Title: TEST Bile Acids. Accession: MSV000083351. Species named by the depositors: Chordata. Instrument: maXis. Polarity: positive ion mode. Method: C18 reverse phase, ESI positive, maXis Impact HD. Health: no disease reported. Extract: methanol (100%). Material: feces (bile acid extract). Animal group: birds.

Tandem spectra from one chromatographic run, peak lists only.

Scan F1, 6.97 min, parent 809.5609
(166.0592 4) (173.0957 4) (184.0717 87) (185.0758 4) (198.0771 5) (437.1974 4) (482.1073 4) (809.5542 100)

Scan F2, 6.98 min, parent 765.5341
(164.9327 2) (184.0715 17) (200.9552 2) (376.0107 2) (382.0656 2) (674.0212 2) (765.5336 100)

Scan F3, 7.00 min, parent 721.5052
(177.1086 1) (184.0751 7) (374.3063 1) (505.3189 1) (622.0262 1) (718.5648 1) (719.5092 1) (721.5068 100)

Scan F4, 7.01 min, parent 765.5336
(133.0848 2) (184.0714 9) (186.0741 2) (195.1390 2) (765.5351 100)

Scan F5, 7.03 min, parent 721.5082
(184.0735 9) (185.0778 3) (221.0503 2) (249.1978 2) (328.1770 2) (355.1000 2) (536.3931 2) (644.4904 2) (661.2833 2) (721.5074 100)

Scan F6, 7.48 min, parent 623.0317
(269.9365 5) (287.9480 6) (289.9443 7) (290.9256 4) (329.9560 4) (331.9518 12) (333.9506 5) (351.9608 11) (353.9536 4) (373.9646 6) (393.9706 24) (395.9651 4) (413.9766 15) (415.9713 11) (455.9882 18) (457.9854 6) (475.9940 23) (477.9903 42) (478.9869 4) (540.0068 100) (541.0087 11) (558.0159 32) (559.0199 5) (623.0323 91)

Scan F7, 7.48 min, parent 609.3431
(106.9656 4) (286.5089 5) (427.0359 4) (609.3387 100)

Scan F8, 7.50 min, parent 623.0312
(289.9431 6) (290.9282 4) (291.9380 4) (311.9489 3) (329.9606 4) (331.9548 11) (333.9504 3) (349.9653 4) (351.9608 9) (353.9597 4) (373.9678 6) (393.9703 22) (395.9669 5) (411.9830 4) (413.9796 14) (415.9716 14) (455.9867 18) (457.9812 6) (475.9926 21) (477.9890 34) (478.9948 4) (540.0063 100) (541.0099 11) (558.0153 30) (559.0226 4) (623.0317 95)

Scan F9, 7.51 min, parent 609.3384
(143.0682 5) (184.1276 5) (224.2049 4) (313.1930 5) (327.2271 24) (544.9045 5) (607.3243 5) (609.3403 100)

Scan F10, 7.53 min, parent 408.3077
(95.0349 5) (95.0896 3) (108.0397 5) (122.0561 5) (136.0735 6) (150.0881 20) (151.0999 5) (164.1053 20) (171.0098 4) (178.1205 34) (179.1263 11) (184.0742 17) (192.1335 14) (206.1102 5) (206.1498 30) (221.1758 12) (248.1616 4) (250.1763 100) (251.1810 5) (264.2751 5) (266.1707 26) (268.1853 4) (294.1872 3) (406.2904 4)

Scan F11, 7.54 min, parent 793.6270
(121.0308 4) (122.0586 4) (136.0740 5) (137.0784 6) (150.0918 13) (164.1061 8) (178.1190 4) (184.0732 34) (185.0810 6) (192.1308 6) (206.1505 17) (210.0479 4) (220.1654 11) (221.1739 63) (222.1796 8) (236.1593 9) (248.1631 11) (249.1606 4) (250.1774 100) (251.1835 24) (252.1848 4) (254.1698 5) (266.1702 31) (303.9799 5) (362.3045 12) (363.3057 8) (406.2900 9) (408.3414 5) (465.8547 5) (489.3193 7) (791.5299 5)

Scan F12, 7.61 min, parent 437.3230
(123.1164 5) (167.0311 6) (173.1305 5) (206.9944 6) (215.1798 5) (239.1608 30) (240.1643 16) (437.3220 100)

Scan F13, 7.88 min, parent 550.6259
(242.0128 5) (296.3367 9) (349.1740 5) (550.6259 100)

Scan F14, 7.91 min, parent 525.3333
(184.8802 5) (322.3134 4) (467.2893 6) (522.5992 24) (523.6014 16) (525.3326 100)

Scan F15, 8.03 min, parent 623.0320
(269.9382 4) (287.9483 5) (289.9426 8) (331.9553 10) (333.9513 4) (351.9599 6) (373.9638 4) (393.9717 21) (395.9696 5) (413.9763 16) (415.9738 15) (455.9873 16) (457.9827 6) (475.9932 21) (477.9908 35) (540.0069 100) (541.0073 12) (558.0175 32) (559.0196 4) (623.0322 100)

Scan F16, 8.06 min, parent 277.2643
(95.0611 14) (96.0637 2) (108.0692 5) (219.0570 2) (220.0887 2) (249.2337 3) (257.2657 2) (277.2642 100)

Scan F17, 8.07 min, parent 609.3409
(147.1169 7) (214.0485 6) (223.0630 13) (225.0496 7) (226.0483 6) (233.0477 6) (267.0005 7) (277.1750 6) (285.0135 25) (298.2763 10) (299.0613 15) (303.0237 9) (355.0690 16) (356.0719 7) (359.0314 13) (371.0939 8) (373.0791 9) (391.2191 5) (573.3664 6) (573.4155 6) (609.3383 100)

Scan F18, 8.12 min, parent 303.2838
(95.0630 11) (106.9849 7) (121.0734 14) (125.1066 7) (135.0932 22) (149.1041 11) (163.1251 10) (184.8809 10) (191.1526 7) (205.1744 7) (206.1788 8) (212.2336 9) (219.1914 6) (243.0770 6) (247.2124 6) (276.2829 8) (289.1489 6) (303.2792 100)

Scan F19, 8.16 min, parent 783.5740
(121.0973 3) (184.0743 100) (185.0765 4) (301.1447 5) (393.1249 3) (393.2602 8) (393.2959 54) (394.2998 15) (413.2650 56) (414.2734 13) (415.2669 3) (454.2771 4)

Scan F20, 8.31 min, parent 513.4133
(102.0904 9) (256.2615 9) (283.2629 9) (511.3347 5) (511.4182 7) (513.4130 100)

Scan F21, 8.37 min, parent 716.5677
(109.1067 5) (184.0744 45) (213.0145 4) (228.1404 5) (240.8732 4) (252.2651 14) (253.2727 10) (264.2680 100) (265.2713 27) (266.2755 7) (282.2766 24) (283.2748 4) (333.0410 4) (370.3735 4) (506.4880 5) (518.4872 33) (519.5048 6) (536.5159 7) (537.5094 6) (698.5507 6)

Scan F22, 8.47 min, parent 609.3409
(310.3228 4) (350.3856 4) (355.0772 4) (441.2970 5) (609.3378 100)

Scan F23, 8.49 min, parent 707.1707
(167.0596 5) (168.1427 6) (184.0761 19) (220.2189 5) (223.0636 9) (225.0555 5) (226.0409 6) (282.0581 8) (285.0085 9) (291.1628 4) (299.0625 4) (300.0621 5) (301.0634 6) (303.0400 6) (340.1853 6) (355.0656 15) (356.0711 12) (357.0665 16) (359.0257 14) (360.0244 8) (361.0258 19) (372.1137 5) (375.0799 4) (429.0955 5) (431.3899 4) (441.2991 7) (707.1687 100)

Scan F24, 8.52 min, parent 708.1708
(149.0910 6) (151.1550 6) (169.0567 6) (183.1952 6) (184.0755 35) (225.0522 6) (242.2205 11) (267.2475 6) (280.1643 7) (287.0131 7) (299.0686 7) (301.0616 15) (311.1774 6) (340.1960 9) (355.0704 10) (356.0702 13) (357.0617 14) (358.0632 6) (361.0330 9) (519.0441 6) (593.4109 6) (708.1677 100)

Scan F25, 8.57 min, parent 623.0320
(125.9912 4) (269.9374 4) (287.9472 4) (289.9440 6) (290.9279 4) (291.9398 4) (329.9613 5) (331.9547 10) (351.9606 7) (353.9530 5) (373.9636 4) (393.9711 23) (395.9666 4) (413.9774 15) (415.9737 16) (455.9875 17) (457.9825 7) (475.9933 24) (477.9895 40) (478.9920 5) (494.0049 4) (540.0058 98) (541.0068 11) (558.0164 33) (623.0318 100)

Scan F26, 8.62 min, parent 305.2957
(95.0619 13) (96.0676 1) (107.0632 1) (108.0702 1) (109.0732 1) (122.0799 1) (122.0993 1) (123.0879 1) (134.0926 1) (136.1044 2) (171.0795 1) (191.1572 1) (212.2399 1) (248.2346 1) (276.2696 2) (277.2696 1) (278.2901 1) (288.2723 1) (305.2955 100)

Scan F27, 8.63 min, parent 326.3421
(186.2192 2) (284.3333 10) (326.3413 100)

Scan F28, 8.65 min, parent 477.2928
(105.0674 4) (147.1169 15) (152.1527 5) (253.0432 100) (254.0485 21) (255.0461 5) (271.0544 9) (309.1076 45) (310.1084 5) (327.1179 7) (365.1688 14)

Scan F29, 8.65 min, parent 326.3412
(110.1042 3) (226.0676 3) (234.0367 3) (265.2580 3) (284.3297 11) (326.3423 100)

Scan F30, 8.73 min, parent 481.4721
(139.1114 3) (225.2319 14) (226.2186 100) (227.2214 16) (243.2458 8) (254.2471 7) (281.2957 10) (282.2794 87) (283.2826 11) (299.3019 8) (313.0893 3)
